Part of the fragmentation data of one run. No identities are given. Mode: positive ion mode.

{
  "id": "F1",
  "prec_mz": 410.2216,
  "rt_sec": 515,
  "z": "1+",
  "mzs": [392.308, 391.313, 393.284, 297.238, 309.216, 298.232, 327.283, 336.264, 308.283, 378.315],
  "intensities": [100, 43, 39, 38, 26, 23, 23, 20, 19, 15]
}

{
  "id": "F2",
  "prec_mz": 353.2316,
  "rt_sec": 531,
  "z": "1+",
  "mzs": [335.318, 307.305, 321.318, 293.283, 317.370, 295.320, 171.075, 269.247, 265.275, 279.296],
  "intensities": [100, 25, 19, 19, 16, 12, 9, 8, 7, 7]
}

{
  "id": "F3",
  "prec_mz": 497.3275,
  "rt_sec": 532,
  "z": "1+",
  "mzs": [410.221, 123.042, 240.196, 116.107, 123.080, 195.100, 251.126, 181.084, 193.084, 399.780],
  "intensities": [100, 14, 12, 11, 11, 10, 8, 7, 6, 6]
}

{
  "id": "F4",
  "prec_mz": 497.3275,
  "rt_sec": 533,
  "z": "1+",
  "mzs": [410.232, 479.327, 480.360, 437.283, 439.370, 465.262, 409.361, 478.519, 365.330, 488.412],
  "intensities": [100, 78, 42, 29, 22, 17, 16, 10, 9, 9]
}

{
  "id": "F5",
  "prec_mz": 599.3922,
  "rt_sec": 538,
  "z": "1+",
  "mzs": [599.391, 102.092, 216.123, 385.270, 298.202, 302.196, 416.228, 123.117, 184.170, 467.349],
  "intensities": [100, 46, 37, 18, 16, 9, 8, 7, 5, 4]
}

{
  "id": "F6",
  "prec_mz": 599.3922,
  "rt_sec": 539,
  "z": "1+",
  "mzs": [467.379, 298.209, 385.274, 216.111, 416.262, 302.191, 581.388, 538.442, 184.225, 539.480],
  "intensities": [100, 91, 86, 67, 56, 42, 10, 6, 6, 4]
}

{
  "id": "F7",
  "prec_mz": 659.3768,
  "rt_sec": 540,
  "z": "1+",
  "mzs": [641.511, 627.309, 547.579, 599.443, 585.493, 601.440, 399.287, 624.446, 411.289, 543.360],
  "intensities": [100, 59, 34, 33, 27, 23, 22, 21, 20, 19]
}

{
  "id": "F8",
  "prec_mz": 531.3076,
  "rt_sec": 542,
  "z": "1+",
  "mzs": [513.277, 471.309, 376.356, 387.182, 514.315, 499.349, 496.352, 473.425, 457.347, 418.364],
  "intensities": [100, 71, 61, 38, 35, 34, 27, 27, 25, 25]
}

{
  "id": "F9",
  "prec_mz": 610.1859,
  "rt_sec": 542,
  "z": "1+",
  "mzs": [285.010, 355.070, 299.062, 221.084, 149.045, 239.095, 281.052, 400.985, 418.996, 344.977],
  "intensities": [100, 97, 49, 48, 43, 33, 27, 25, 18, 16]
}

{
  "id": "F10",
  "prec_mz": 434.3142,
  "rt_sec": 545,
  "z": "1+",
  "mzs": [376.260, 416.291, 115.076, 350.244, 129.091, 434.313, 249.160, 98.985, 388.789, 345.846],
  "intensities": [100, 71, 64, 56, 55, 45, 12, 11, 5, 5]
}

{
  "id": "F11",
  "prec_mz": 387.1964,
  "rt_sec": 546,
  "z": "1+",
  "mzs": [331.131, 105.070, 175.016, 387.193, 275.068, 231.078],
  "intensities": [100, 21, 12, 11, 9, 8]
}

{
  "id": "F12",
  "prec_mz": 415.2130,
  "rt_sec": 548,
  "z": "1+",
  "mzs": [119.095, 295.138, 397.340, 299.221, 355.344, 398.428, 315.307, 277.149, 126.997, 383.357],
  "intensities": [100, 30, 25, 18, 11, 9, 8, 8, 6, 6]
}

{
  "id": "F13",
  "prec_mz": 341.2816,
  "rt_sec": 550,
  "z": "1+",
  "mzs": [309.268, 291.202, 132.024, 323.182, 283.249, 269.205, 210.134, 281.173, 297.251, 267.134],
  "intensities": [100, 28, 25, 20, 19, 18, 18, 4, 4, 3]
}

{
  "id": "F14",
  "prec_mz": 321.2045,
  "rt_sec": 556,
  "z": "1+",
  "mzs": [245.137, 291.169, 303.229, 245.858, 289.224],
  "intensities": [100, 12, 11, 6, 4]
}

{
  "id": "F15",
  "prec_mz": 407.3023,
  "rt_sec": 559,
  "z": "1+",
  "mzs": [390.373, 389.356, 307.229, 305.204, 306.238, 376.361, 349.356, 323.317, 347.355, 351.242],
  "intensities": [100, 37, 25, 13, 11, 8, 6, 4, 4, 4]
}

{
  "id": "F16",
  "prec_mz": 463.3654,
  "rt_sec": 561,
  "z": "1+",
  "mzs": [376.260, 407.102, 275.007, 351.039, 463.367, 385.111, 347.962, 113.060, 131.940, 106.901],
  "intensities": [100, 36, 11, 8, 7, 2, 2, 2, 2, 2]
}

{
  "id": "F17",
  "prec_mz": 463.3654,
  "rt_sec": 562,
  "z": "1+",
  "mzs": [376.282, 407.127, 445.395, 446.176, 405.323, 377.078, 431.287, 403.208],
  "intensities": [100, 55, 18, 14, 5, 4, 4, 3]
}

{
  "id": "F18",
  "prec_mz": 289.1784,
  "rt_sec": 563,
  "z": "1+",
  "mzs": [271.194, 259.190, 149.018, 229.171, 261.201, 247.073, 243.241, 106.146, 272.221, 233.164],
  "intensities": [100, 43, 18, 17, 17, 15, 14, 14, 11, 7]
}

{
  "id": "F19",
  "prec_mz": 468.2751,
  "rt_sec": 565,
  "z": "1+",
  "mzs": [450.336, 451.362, 410.291, 433.446, 408.423, 407.287, 432.404, 436.308, 449.412, 412.262],
  "intensities": [100, 67, 54, 22, 21, 18, 18, 18, 15, 12]
}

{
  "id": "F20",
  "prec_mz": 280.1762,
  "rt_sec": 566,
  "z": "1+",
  "mzs": [262.280, 263.147, 145.025, 89.053, 151.069, 207.223, 222.214, 206.208, 261.292, 232.174],
  "intensities": [100, 91, 79, 26, 25, 19, 19, 19, 17, 14]
}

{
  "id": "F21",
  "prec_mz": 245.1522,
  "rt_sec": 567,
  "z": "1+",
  "mzs": [227.141, 217.124, 203.129, 175.097, 189.197, 149.050, 187.138, 123.073, 213.234, 173.215],
  "intensities": [100, 68, 55, 42, 38, 36, 26, 19, 18, 15]
}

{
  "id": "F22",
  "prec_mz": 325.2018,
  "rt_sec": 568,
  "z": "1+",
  "mzs": [307.253, 293.257, 137.074, 265.137, 325.205, 267.212, 251.278, 123.098, 279.255, 289.292],
  "intensities": [100, 23, 19, 17, 16, 15, 15, 12, 12, 11]
}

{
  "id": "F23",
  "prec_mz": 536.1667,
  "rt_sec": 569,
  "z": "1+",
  "mzs": [299.062, 281.051, 149.045, 415.037, 344.977, 167.056, 359.029, 221.084, 223.064, 341.018],
  "intensities": [100, 58, 48, 45, 21, 15, 15, 10, 9, 8]
}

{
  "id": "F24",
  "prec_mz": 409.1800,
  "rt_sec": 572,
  "mzs": [391.284, 392.295, 390.273, 140.005, 349.255, 377.243, 351.331, 363.334, 335.209, 373.358],
  "intensities": [100, 27, 25, 18, 16, 16, 14, 12, 11, 11]
}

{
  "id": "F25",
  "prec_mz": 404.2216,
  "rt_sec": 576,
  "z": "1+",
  "mzs": [376.260, 251.162, 292.202, 333.240, 302.186, 320.160, 252.165, 320.197, 332.161, 386.278],
  "intensities": [100, 31, 21, 14, 13, 5, 5, 4, 4, 4]
}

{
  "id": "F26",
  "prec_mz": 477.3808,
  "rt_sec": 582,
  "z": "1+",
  "mzs": [102.095, 468.551, 459.355, 460.308, 376.320, 439.360, 390.318, 419.302, 441.431, 364.346],
  "intensities": [100, 38, 33, 29, 26, 23, 11, 11, 9, 8]
}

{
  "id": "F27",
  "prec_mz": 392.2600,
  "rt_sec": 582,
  "mzs": [308.198, 392.255, 374.244, 207.113],
  "intensities": [100, 54, 54, 3]
}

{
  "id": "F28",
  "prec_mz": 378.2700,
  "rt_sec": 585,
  "mzs": [360.250, 361.217, 346.313, 295.212, 294.253, 308.254, 304.244, 359.358, 303.183, 320.272],
  "intensities": [100, 26, 25, 21, 18, 10, 9, 9, 8, 7]
}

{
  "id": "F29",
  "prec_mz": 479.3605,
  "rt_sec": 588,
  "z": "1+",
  "mzs": [423.134, 193.063, 392.255, 163.052, 308.197, 179.047, 102.128, 374.244, 161.037, 447.172],
  "intensities": [100, 60, 49, 35, 35, 30, 21, 20, 11, 11]
}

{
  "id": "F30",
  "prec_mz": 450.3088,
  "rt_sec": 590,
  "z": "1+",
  "mzs": [392.254, 308.197, 374.244, 377.262, 376.263],
  "intensities": [100, 56, 37, 15, 2]
}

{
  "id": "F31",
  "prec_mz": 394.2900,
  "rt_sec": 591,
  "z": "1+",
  "mzs": [310.203, 376.250, 309.200, 308.197, 208.116, 207.113, 209.119, 225.142, 224.139, 226.144],
  "intensities": [100, 58, 45, 16, 12, 6, 6, 5, 5, 4]
}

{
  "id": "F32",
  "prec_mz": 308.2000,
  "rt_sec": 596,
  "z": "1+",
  "mzs": [207.098, 224.158, 291.244, 290.235, 225.157],
  "intensities": [100, 58, 19, 15, 12]
}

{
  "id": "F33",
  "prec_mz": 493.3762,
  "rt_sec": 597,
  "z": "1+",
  "mzs": [392.283, 102.075, 475.394, 380.281, 381.301, 435.357, 476.478, 433.262, 461.388, 118.037],
  "intensities": [100, 67, 17, 9, 8, 7, 7, 6, 4, 3]
}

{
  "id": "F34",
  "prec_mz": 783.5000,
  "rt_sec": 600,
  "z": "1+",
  "mzs": [392.243, 765.612, 766.655, 374.411, 723.485, 653.440, 751.634, 397.321, 409.313, 764.682],
  "intensities": [100, 24, 14, 9, 8, 8, 7, 7, 6, 6]
}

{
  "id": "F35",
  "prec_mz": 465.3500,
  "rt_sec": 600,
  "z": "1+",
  "mzs": [392.255, 308.197, 374.244, 365.081],
  "intensities": [100, 68, 42, 2]
}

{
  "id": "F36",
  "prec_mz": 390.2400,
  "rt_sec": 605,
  "mzs": [306.178, 307.174, 372.254, 362.280, 334.170, 223.109, 333.159, 289.188],
  "intensities": [100, 18, 8, 5, 4, 4, 4, 2]
}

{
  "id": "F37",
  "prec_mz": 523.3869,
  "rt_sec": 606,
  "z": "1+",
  "mzs": [132.056, 505.302, 463.410, 465.383, 491.382, 506.280, 436.402, 392.385, 487.441, 421.196],
  "intensities": [100, 45, 13, 13, 11, 9, 8, 6, 6, 5]
}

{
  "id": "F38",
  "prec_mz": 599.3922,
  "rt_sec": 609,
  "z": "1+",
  "mzs": [298.186, 499.444, 385.283, 184.108, 216.098, 467.411, 599.392, 581.538, 302.220, 541.486],
  "intensities": [100, 43, 38, 33, 27, 22, 21, 18, 9, 8]
}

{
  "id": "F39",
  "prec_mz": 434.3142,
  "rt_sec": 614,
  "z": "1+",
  "mzs": [417.392, 416.336, 376.384, 323.031, 425.878, 392.389, 321.012, 350.323, 324.956, 402.456],
  "intensities": [100, 78, 56, 47, 38, 34, 28, 21, 19, 18]
}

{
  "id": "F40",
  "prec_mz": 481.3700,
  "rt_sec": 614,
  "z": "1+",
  "mzs": [90.119, 481.375, 123.119, 167.218, 329.076, 394.267, 479.132, 95.926, 299.958, 123.879],
  "intensities": [100, 68, 53, 48, 47, 47, 46, 44, 43, 43]
}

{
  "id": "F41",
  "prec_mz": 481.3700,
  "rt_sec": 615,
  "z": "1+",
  "mzs": [394.313, 393.352, 392.322, 463.385, 421.162, 423.439, 449.421, 422.429, 407.426, 445.448],
  "intensities": [100, 89, 24, 17, 5, 4, 3, 3, 3, 3]
}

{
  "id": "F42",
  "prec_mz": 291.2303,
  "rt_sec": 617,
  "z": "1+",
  "mzs": [221.151, 291.230, 151.073],
  "intensities": [100, 26, 10]
}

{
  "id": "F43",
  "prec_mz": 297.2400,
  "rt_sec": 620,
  "mzs": [279.250, 140.090, 99.089, 155.078, 261.179, 233.229, 251.168, 175.038, 165.190, 243.239],
  "intensities": [100, 19, 19, 13, 11, 8, 7, 4, 4, 4]
}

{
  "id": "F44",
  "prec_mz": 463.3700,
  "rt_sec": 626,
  "mzs": [376.260, 463.365, 102.128, 407.131, 289.169, 109.101, 401.326, 392.250, 136.054, 149.059],
  "intensities": [100, 58, 13, 10, 5, 4, 4, 4, 4, 4]
}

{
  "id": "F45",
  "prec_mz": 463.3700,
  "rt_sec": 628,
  "mzs": [376.255, 446.171, 445.395, 407.231, 403.210, 405.332, 431.250, 427.350, 375.295, 444.453],
  "intensities": [100, 66, 52, 10, 9, 7, 7, 5, 4, 4]
}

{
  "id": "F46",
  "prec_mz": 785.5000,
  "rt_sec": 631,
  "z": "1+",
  "mzs": [768.503, 393.295, 777.094, 394.352, 769.175, 767.694, 753.531, 777.769, 392.308, 600.704],
  "intensities": [100, 97, 76, 75, 51, 38, 38, 31, 28, 27]
}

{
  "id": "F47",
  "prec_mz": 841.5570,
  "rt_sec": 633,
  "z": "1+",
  "mzs": [824.605, 656.760, 823.407, 797.568, 809.426, 450.361, 655.637, 781.567, 507.438, 806.670],
  "intensities": [100, 67, 30, 19, 17, 14, 13, 13, 10, 9]
}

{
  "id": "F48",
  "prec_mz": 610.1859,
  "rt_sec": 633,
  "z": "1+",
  "mzs": [355.070, 285.010, 221.084, 299.062, 149.045, 239.095, 281.051, 400.985, 415.037, 418.996],
  "intensities": [100, 37, 29, 26, 20, 19, 14, 12, 9, 9]
}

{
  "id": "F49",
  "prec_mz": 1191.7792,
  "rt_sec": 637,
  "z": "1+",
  "mzs": [1131.918, 1105.321, 1159.578, 1140.166, 622.596, 1156.124, 731.925, 1174.064, 747.540, 1178.347],
  "intensities": [100, 59, 41, 39, 37, 37, 36, 35, 30, 29]
}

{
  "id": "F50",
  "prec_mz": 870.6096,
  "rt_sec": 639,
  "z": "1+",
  "mzs": [861.809, 685.694, 852.782, 839.812, 228.975, 817.671, 803.713, 805.903, 813.993, 773.151],
  "intensities": [100, 63, 56, 41, 40, 38, 37, 35, 34, 34]
}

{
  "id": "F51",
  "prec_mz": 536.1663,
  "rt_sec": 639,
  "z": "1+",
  "mzs": [299.062, 149.045, 281.051, 344.977, 167.056, 415.037, 359.029, 221.084, 225.043, 223.063],
  "intensities": [100, 61, 55, 33, 19, 13, 12, 10, 9, 8]
}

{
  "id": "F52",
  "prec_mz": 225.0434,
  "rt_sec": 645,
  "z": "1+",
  "mzs": [209.015, 207.179, 208.118, 189.188, 179.156, 165.120, 151.139, 167.133, 123.091, 137.139],
  "intensities": [100, 98, 18, 14, 13, 12, 12, 11, 9, 8]
}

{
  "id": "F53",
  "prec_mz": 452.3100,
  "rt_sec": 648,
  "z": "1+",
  "mzs": [393.279, 434.422, 392.313, 394.251, 435.396, 420.418, 411.230, 407.355, 416.277, 378.283],
  "intensities": [100, 39, 33, 31, 28, 8, 5, 4, 4, 4]
}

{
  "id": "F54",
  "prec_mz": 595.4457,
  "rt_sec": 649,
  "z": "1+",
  "mzs": [144.071, 204.012, 535.410, 577.517, 537.306, 578.359, 563.430, 549.488, 519.480, 393.338],
  "intensities": [100, 85, 84, 48, 36, 20, 15, 12, 11, 9]
}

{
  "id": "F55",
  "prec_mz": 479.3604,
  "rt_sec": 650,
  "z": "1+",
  "mzs": [392.255, 308.197, 374.244, 367.269, 102.128, 103.131, 460.714, 243.168, 106.897, 474.007],
  "intensities": [100, 60, 37, 14, 11, 5, 4, 3, 3, 3]
}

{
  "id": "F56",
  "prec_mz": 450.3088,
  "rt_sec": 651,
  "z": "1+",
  "mzs": [392.255, 308.197, 374.244, 377.264, 203.984, 384.202, 199.134, 176.806, 101.128, 96.130],
  "intensities": [100, 53, 28, 4, 3, 3, 3, 3, 2, 2]
}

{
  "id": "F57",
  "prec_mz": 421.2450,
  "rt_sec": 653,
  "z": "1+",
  "mzs": [319.254, 376.322, 337.232, 375.322, 403.360, 320.283, 376.997],
  "intensities": [100, 50, 15, 8, 4, 3, 2]
}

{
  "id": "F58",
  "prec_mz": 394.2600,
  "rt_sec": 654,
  "mzs": [310.203, 376.250, 309.200, 394.261, 281.196, 282.200, 308.197, 239.198, 208.116, 140.107],
  "intensities": [100, 58, 42, 23, 21, 16, 15, 8, 6, 4]
}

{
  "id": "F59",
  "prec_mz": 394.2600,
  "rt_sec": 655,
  "mzs": [376.304, 377.305, 310.249, 281.237, 282.230, 375.350, 374.298, 309.268, 308.328],
  "intensities": [100, 30, 10, 7, 6, 6, 6, 5, 2]
}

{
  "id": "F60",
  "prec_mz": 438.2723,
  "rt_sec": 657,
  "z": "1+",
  "mzs": [393.258, 338.233, 309.200, 375.248, 308.197, 298.202, 96.081, 392.255, 374.249, 291.194],
  "intensities": [100, 77, 65, 56, 25, 25, 11, 8, 6, 5]
}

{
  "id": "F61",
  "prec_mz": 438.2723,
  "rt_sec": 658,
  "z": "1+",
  "mzs": [421.286, 393.296, 420.427, 338.230, 392.318],
  "intensities": [100, 34, 11, 7, 4]
}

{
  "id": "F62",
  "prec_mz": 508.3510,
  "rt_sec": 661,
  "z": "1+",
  "mzs": [491.312, 490.469, 223.095, 448.248, 450.291, 393.248],
  "intensities": [100, 17, 15, 5, 4, 2]
}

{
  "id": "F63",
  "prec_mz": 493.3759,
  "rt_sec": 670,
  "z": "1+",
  "mzs": [392.366, 475.420, 102.114, 476.306, 433.308, 435.411, 417.343, 447.396, 461.446, 449.399],
  "intensities": [100, 96, 77, 51, 46, 40, 32, 19, 13, 9]
}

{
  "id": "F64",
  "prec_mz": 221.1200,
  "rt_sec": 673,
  "mzs": [221.118, 165.055, 179.107, 193.123, 175.112, 203.107, 137.060, 161.096, 165.092, 203.143],
  "intensities": [100, 22, 12, 4, 4, 4, 2, 2, 1, 1]
}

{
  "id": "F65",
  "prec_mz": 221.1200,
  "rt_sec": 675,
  "mzs": [165.037, 203.079, 179.190, 175.149, 193.068, 163.112, 151.115, 85.069, 135.175, 204.087],
  "intensities": [100, 58, 14, 13, 8, 6, 4, 3, 2, 2]
}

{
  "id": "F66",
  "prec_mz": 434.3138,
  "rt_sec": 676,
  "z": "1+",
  "mzs": [102.128, 98.984, 376.260, 151.073, 140.143, 416.318, 350.239, 123.080, 97.065, 221.149],
  "intensities": [100, 20, 13, 5, 4, 3, 3, 3, 3, 2]
}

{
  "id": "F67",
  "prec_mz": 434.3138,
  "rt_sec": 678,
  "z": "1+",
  "mzs": [416.319, 322.945, 417.312, 376.337, 102.093, 320.949, 324.950, 321.943, 371.323, 374.281],
  "intensities": [100, 87, 48, 45, 42, 36, 35, 25, 20, 19]
}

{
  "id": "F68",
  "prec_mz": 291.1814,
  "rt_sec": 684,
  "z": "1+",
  "mzs": [235.068, 273.200, 179.048, 221.159, 245.184, 169.076, 249.184, 263.246, 274.127, 259.216],
  "intensities": [100, 30, 23, 13, 6, 6, 6, 5, 5, 3]
}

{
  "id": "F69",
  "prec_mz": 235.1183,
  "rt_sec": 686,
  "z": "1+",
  "mzs": [217.137, 179.052, 135.037, 151.091, 207.112, 165.117, 189.207, 177.173, 175.099, 149.065],
  "intensities": [100, 23, 13, 12, 8, 8, 7, 7, 7, 6]
}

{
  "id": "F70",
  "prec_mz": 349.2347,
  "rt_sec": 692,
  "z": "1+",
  "mzs": [331.217, 148.994, 291.269, 313.293, 199.106, 332.255, 247.154, 303.283, 293.200, 289.173],
  "intensities": [100, 16, 15, 13, 13, 13, 10, 10, 9, 8]
}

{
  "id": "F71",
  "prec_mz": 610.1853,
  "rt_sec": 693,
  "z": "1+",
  "mzs": [355.071, 285.010, 221.085, 299.062, 239.095, 149.045, 281.051, 400.985, 415.037, 418.996],
  "intensities": [100, 27, 25, 22, 17, 16, 12, 11, 9, 7]
}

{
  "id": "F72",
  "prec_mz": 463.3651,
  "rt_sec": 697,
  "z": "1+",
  "mzs": [446.181, 445.286, 376.344, 454.957, 375.241, 417.259, 405.294, 403.319, 431.296, 419.427],
  "intensities": [100, 68, 67, 22, 11, 11, 10, 10, 9, 8]
}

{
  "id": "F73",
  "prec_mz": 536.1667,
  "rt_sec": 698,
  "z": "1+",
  "mzs": [299.062, 281.052, 149.045, 415.037, 344.977, 359.029, 167.056, 221.084, 223.064, 341.018],
  "intensities": [100, 57, 50, 45, 19, 16, 14, 10, 10, 8]
}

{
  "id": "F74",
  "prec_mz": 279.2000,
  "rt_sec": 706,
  "mzs": [261.192, 205.043, 223.151, 149.042, 243.270, 221.230, 233.259, 195.189, 167.096, 203.125],
  "intensities": [100, 71, 30, 18, 18, 14, 13, 11, 10, 8]
}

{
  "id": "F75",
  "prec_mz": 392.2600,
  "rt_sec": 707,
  "mzs": [308.189, 307.185, 374.243, 306.181, 309.173, 290.184, 224.107, 167.061, 364.250, 306.893],
  "intensities": [100, 56, 43, 18, 4, 3, 3, 2, 2, 2]
}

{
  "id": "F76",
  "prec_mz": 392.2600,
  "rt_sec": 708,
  "mzs": [374.269, 307.217, 308.212, 306.236, 374.904, 289.222, 290.228, 363.281],
  "intensities": [100, 28, 27, 8, 6, 4, 3, 2]
}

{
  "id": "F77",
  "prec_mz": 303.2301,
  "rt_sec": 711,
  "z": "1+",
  "mzs": [285.228, 247.213, 203.111, 257.283, 191.171, 261.221, 219.216, 153.148, 265.208, 233.129],
  "intensities": [100, 25, 24, 22, 20, 17, 15, 14, 11, 11]
}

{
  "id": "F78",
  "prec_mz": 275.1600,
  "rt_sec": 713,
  "mzs": [257.160, 229.183, 219.211, 233.184, 247.161, 217.193, 201.157, 153.161, 258.171, 205.201],
  "intensities": [100, 39, 33, 26, 20, 14, 13, 13, 12, 11]
}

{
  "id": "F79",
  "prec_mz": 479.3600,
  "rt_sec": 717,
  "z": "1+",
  "mzs": [392.300, 461.355, 462.375, 419.378, 366.359, 421.323, 391.405, 443.350, 405.368, 365.334],
  "intensities": [100, 28, 13, 8, 7, 7, 5, 5, 3, 3]
}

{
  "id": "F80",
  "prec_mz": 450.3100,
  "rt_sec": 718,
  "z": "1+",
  "mzs": [392.299, 432.450, 433.311, 348.298, 390.190, 394.206, 377.377, 441.484, 391.404, 418.375],
  "intensities": [100, 69, 27, 13, 11, 9, 9, 8, 6, 5]
}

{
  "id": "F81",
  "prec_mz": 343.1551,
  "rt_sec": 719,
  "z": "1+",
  "mzs": [325.331, 287.141, 221.139, 283.178, 326.369, 205.198, 285.261, 297.334, 231.224, 269.265],
  "intensities": [100, 84, 42, 23, 19, 18, 16, 13, 11, 10]
}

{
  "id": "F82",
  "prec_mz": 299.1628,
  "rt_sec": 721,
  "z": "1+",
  "mzs": [281.246, 177.124, 271.268, 225.197, 169.191, 243.232, 239.269, 197.120, 253.294, 267.285],
  "intensities": [100, 57, 33, 25, 23, 21, 17, 16, 14, 10]
}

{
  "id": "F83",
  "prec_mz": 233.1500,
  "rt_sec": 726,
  "mzs": [215.124, 135.085, 177.101, 149.054, 163.174, 191.134, 205.090, 175.112, 173.107, 189.113],
  "intensities": [100, 75, 60, 43, 36, 32, 30, 18, 12, 11]
}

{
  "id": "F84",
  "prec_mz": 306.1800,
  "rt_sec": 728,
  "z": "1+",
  "mzs": [288.231, 223.114, 222.191, 287.311, 289.267, 250.297, 231.219, 243.295, 270.338, 274.175],
  "intensities": [100, 95, 42, 20, 18, 17, 14, 11, 11, 8]
}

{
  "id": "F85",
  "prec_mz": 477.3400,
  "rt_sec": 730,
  "mzs": [390.277, 459.345, 460.239, 365.276, 417.353, 390.987, 389.336, 102.102, 419.454, 376.286],
  "intensities": [100, 25, 24, 11, 8, 7, 6, 5, 5, 5]
}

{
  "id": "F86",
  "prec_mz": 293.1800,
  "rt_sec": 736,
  "mzs": [275.190, 127.035, 109.082, 149.014, 237.132, 293.177, 233.099, 257.254, 219.153, 247.180],
  "intensities": [100, 46, 44, 35, 33, 24, 21, 20, 14, 14]
}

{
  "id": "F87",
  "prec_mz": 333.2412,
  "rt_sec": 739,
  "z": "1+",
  "mzs": [233.162, 315.219, 303.307, 273.207, 287.187, 149.083, 297.172, 275.219, 305.291, 255.129],
  "intensities": [100, 79, 13, 9, 9, 8, 6, 6, 5, 4]
}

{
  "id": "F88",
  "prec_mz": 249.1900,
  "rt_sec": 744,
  "mzs": [193.123, 135.081, 175.112, 151.076, 149.096, 178.095, 231.176, 109.101, 179.107, 165.091],
  "intensities": [100, 21, 15, 11, 9, 9, 9, 8, 8, 6]
}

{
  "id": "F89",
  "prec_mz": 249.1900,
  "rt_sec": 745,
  "mzs": [193.162, 231.233, 132.166, 179.141, 191.244, 221.240, 175.217, 149.145, 161.165, 177.087],
  "intensities": [100, 94, 56, 17, 9, 8, 7, 6, 6, 5]
}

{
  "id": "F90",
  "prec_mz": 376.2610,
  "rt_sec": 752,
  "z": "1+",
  "mzs": [358.256, 292.249, 293.179, 359.202, 302.251, 306.300, 341.273, 320.254, 316.231, 222.246],
  "intensities": [100, 45, 43, 25, 23, 21, 10, 9, 8, 8]
}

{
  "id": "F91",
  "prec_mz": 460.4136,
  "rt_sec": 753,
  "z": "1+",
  "mzs": [348.346, 321.307, 347.372, 140.128, 443.297, 442.389, 349.360, 404.271],
  "intensities": [100, 32, 8, 7, 4, 4, 3, 3]
}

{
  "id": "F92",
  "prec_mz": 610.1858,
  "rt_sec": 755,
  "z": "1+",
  "mzs": [285.010, 355.070, 299.062, 149.045, 221.084, 239.095, 281.051, 400.985, 344.977, 418.996],
  "intensities": [100, 80, 50, 50, 49, 31, 27, 23, 17, 16]
}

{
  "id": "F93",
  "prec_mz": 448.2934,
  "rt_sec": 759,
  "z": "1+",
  "mzs": [140.143, 364.260, 420.381, 336.287, 280.202, 309.275, 308.196, 390.243, 97.065, 334.119],
  "intensities": [100, 48, 34, 19, 15, 12, 10, 9, 8, 8]
}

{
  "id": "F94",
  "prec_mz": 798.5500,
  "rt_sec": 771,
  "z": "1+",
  "mzs": [133.086, 277.217, 278.220, 233.190, 234.194, 134.089, 177.112, 121.065, 279.223, 90.063],
  "intensities": [100, 43, 41, 35, 27, 25, 20, 18, 18, 14]
}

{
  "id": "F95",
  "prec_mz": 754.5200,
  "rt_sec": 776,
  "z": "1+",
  "mzs": [133.086, 277.217, 278.220, 233.190, 234.193, 134.089, 121.065, 279.223, 177.112, 165.091],
  "intensities": [100, 42, 42, 35, 29, 27, 20, 20, 20, 19]
}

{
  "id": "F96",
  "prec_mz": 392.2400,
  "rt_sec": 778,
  "mzs": [307.232, 308.223, 306.246, 374.308, 309.200, 363.316, 364.303, 290.219, 224.121, 289.211],
  "intensities": [100, 68, 30, 23, 10, 6, 4, 3, 3, 3]
}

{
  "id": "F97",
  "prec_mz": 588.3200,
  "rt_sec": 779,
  "mzs": [571.297, 135.081, 136.084, 286.152, 326.184, 327.186, 285.149, 287.155, 325.180, 421.229],
  "intensities": [100, 36, 19, 15, 13, 11, 9, 8, 7, 6]
}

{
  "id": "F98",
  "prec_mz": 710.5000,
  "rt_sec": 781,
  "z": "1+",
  "mzs": [133.086, 277.216, 278.219, 233.190, 134.089, 234.193, 177.112, 279.222, 165.091, 121.065],
  "intensities": [100, 45, 43, 31, 29, 27, 23, 23, 22, 19]
}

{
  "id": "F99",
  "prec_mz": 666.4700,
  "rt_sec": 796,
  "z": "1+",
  "mzs": [133.086, 278.220, 277.217, 134.089, 233.190, 234.193, 279.223, 177.112, 165.091, 121.065],
  "intensities": [100, 45, 42, 31, 31, 27, 26, 22, 22, 20]
}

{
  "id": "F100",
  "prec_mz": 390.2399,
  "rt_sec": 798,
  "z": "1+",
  "mzs": [306.179, 307.126, 362.255, 223.084],
  "intensities": [100, 18, 5, 3]
}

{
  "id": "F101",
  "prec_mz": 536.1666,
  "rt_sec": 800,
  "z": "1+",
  "mzs": [299.062, 281.052, 149.045, 415.037, 344.977, 167.056, 359.029, 223.064, 221.085, 341.018],
  "intensities": [100, 57, 52, 39, 23, 16, 15, 10, 9, 8]
}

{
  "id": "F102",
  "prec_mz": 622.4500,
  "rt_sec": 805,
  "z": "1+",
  "mzs": [133.086, 278.220, 277.217, 134.089, 279.223, 233.190, 165.091, 234.193, 177.112, 121.065],
  "intensities": [100, 47, 41, 35, 33, 25, 25, 24, 22, 19]
}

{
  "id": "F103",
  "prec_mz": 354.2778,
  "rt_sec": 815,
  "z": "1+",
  "mzs": [336.278, 88.100, 337.263, 318.375, 267.068, 233.154, 319.390, 296.341, 298.242, 103.105],
  "intensities": [100, 48, 35, 26, 20, 12, 9, 9, 9, 7]
}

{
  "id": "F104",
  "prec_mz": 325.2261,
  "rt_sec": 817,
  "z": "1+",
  "mzs": [307.289, 203.201, 169.124, 161.174, 265.299, 267.327, 181.169, 251.280, 183.210, 149.175],
  "intensities": [100, 19, 10, 9, 7, 5, 5, 5, 4, 4]
}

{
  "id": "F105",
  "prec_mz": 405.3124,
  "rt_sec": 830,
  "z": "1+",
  "mzs": [170.086, 169.109, 387.314, 171.026, 388.272, 279.268, 348.361, 330.281, 347.340],
  "intensities": [100, 27, 12, 4, 3, 3, 3, 3, 2]
}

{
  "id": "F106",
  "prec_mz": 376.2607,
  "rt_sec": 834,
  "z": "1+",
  "mzs": [358.219, 293.222, 359.195, 302.180, 341.262, 340.344, 316.291, 348.346, 320.212, 209.160],
  "intensities": [100, 49, 47, 24, 18, 16, 9, 8, 8, 7]
}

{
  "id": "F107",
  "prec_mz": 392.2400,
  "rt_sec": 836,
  "mzs": [307.228, 308.210, 306.231, 309.187, 374.308, 363.315, 364.342, 290.253, 224.146, 223.119],
  "intensities": [100, 65, 29, 9, 8, 5, 3, 3, 3, 2]
}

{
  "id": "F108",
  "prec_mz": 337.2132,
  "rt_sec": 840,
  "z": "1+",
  "mzs": [319.280, 301.282, 281.176, 309.225, 191.182, 177.153, 283.337, 209.159, 277.272, 251.251],
  "intensities": [100, 31, 28, 13, 9, 8, 8, 8, 7, 7]
}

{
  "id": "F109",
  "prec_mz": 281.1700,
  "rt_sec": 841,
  "mzs": [263.232, 207.097, 206.046, 245.285, 205.034, 235.209, 149.052, 151.025, 150.004, 223.173],
  "intensities": [100, 84, 35, 28, 22, 13, 12, 12, 8, 8]
}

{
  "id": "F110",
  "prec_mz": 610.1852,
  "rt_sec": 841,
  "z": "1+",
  "mzs": [355.070, 285.010, 221.084, 299.062, 239.095, 149.045, 281.051, 400.985, 415.037, 418.996],
  "intensities": [100, 27, 25, 23, 16, 16, 13, 11, 10, 7]
}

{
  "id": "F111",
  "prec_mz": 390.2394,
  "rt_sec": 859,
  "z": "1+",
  "mzs": [306.167, 307.150, 362.261, 223.072, 372.266],
  "intensities": [100, 19, 5, 4, 2]
}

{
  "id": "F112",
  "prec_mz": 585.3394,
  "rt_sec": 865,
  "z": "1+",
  "mzs": [216.123, 371.218, 585.339, 123.117, 324.217, 202.107, 176.092, 242.139, 159.065, 331.186],
  "intensities": [100, 70, 34, 33, 12, 11, 5, 5, 5, 5]
}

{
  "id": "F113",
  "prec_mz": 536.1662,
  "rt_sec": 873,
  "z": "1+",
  "mzs": [299.062, 281.051, 149.045, 415.037, 344.977, 167.056, 359.029, 223.064, 221.084, 341.018],
  "intensities": [100, 58, 51, 45, 22, 16, 15, 10, 10, 8]
}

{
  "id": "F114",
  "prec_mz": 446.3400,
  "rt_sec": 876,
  "mzs": [133.086, 317.186, 121.065, 165.091, 316.184, 166.095, 134.089, 122.068, 279.223, 278.220],
  "intensities": [100, 98, 89, 66, 63, 56, 54, 52, 36, 32]
}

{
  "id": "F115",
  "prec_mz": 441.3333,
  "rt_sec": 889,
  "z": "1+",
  "mzs": [423.306, 424.407, 381.334, 367.360, 409.318, 283.290, 405.386, 269.302, 385.227, 383.368],
  "intensities": [100, 65, 37, 20, 17, 17, 15, 15, 15, 15]
}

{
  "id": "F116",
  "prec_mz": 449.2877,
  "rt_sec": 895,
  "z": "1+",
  "mzs": [431.363, 393.135, 432.344, 391.354, 389.275, 376.325, 361.249, 403.378, 386.828, 417.373],
  "intensities": [100, 89, 22, 21, 16, 11, 11, 11, 11, 9]
}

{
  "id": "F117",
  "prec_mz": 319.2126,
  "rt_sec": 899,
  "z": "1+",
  "mzs": [301.220, 263.160, 197.131, 273.313, 261.181, 137.143, 179.096, 149.150, 207.058, 259.259],
  "intensities": [100, 95, 94, 14, 14, 12, 12, 12, 12, 12]
}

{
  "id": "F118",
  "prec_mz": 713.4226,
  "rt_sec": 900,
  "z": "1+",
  "mzs": [499.370, 298.176, 216.082, 581.451, 416.274, 538.414, 159.105, 525.470, 500.349, 459.389],
  "intensities": [100, 66, 64, 43, 9, 6, 3, 3, 3, 3]
}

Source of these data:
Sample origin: Homo sapiens
Mass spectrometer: LTQ Orbitrap Velos
Sample: treatment: icMERS-CoV infection; material: primary lung fibroblasts; time: 24 h; method: lipidomics LC-MS/MS, HSST3 column, positive mode
Project: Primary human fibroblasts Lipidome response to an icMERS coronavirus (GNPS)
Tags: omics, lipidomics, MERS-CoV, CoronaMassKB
